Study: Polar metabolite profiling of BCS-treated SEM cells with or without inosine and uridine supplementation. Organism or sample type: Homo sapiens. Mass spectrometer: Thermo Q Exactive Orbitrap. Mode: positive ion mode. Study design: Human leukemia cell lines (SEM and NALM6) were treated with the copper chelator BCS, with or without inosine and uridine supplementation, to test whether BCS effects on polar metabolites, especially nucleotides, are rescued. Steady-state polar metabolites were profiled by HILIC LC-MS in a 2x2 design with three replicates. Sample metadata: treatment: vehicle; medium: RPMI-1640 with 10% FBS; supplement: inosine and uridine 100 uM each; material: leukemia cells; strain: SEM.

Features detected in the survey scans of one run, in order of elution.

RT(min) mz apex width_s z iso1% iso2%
0.11 326.280 9.5e4 10 - - -
0.11 100.076 7.9e4 32 - - -
0.11 90.091 7.1e4 83 - - -
0.11 374.903 6.4e4 11 - - -
0.13 267.195 6.7e4 26 - - -
0.13 404.121 6.7e4 14 - - -
0.15 239.106 8.5e4 10 - - -
0.15 522.252 6.9e4 98 - - -
0.17 153.139 6.7e4 13 - - -
0.19 183.138 6.4e4 92 - - -
0.19 75.608 5.0e4 48 - - -
0.21 287.090 7.3e4 17 - - -
0.21 238.122 6.3e4 11 - - -
0.23 550.510 8.0e4 77 - - -
0.23 752.404 7.9e4 47 - - -
0.23 253.216 6.2e4 12 - - -
0.25 751.408 9.0e4 26 - - -
0.27 112.076 6.0e4 12 - - -
0.27 88.112 5.2e4 12 - - -
0.27 516.426 5.1e4 8 - - -
0.29 271.115 1.2e5 25 - - -
0.29 475.414 7.8e4 83 - - -
0.29 234.091 6.1e4 14 - - -
0.29 165.091 5.3e4 7 - - -
0.29 254.084 4.8e4 16 - - -
0.29 173.201 4.6e4 13 - - -
0.31 195.186 1.3e5 21 - - -
0.31 167.154 1.3e5 21 - - -
0.31 223.217 9.8e4 16 - - -
0.31 136.076 5.5e4 12 - - -
0.31 341.360 5.3e4 18 - - -
0.31 588.423 4.6e4 16 - - -
0.31 415.172 4.6e4 7 - - -
0.31 113.071 4.5e4 10 - - -
0.33 154.050 7.4e4 95 - - -
0.35 138.066 8.7e4 36 - - -
0.35 367.132 5.8e4 32 - - -
0.37 271.095 6.6e5 28 1 21 -
0.37 269.084 1.1e5 28 - - -
0.37 269.087 8.5e4 23 - - -
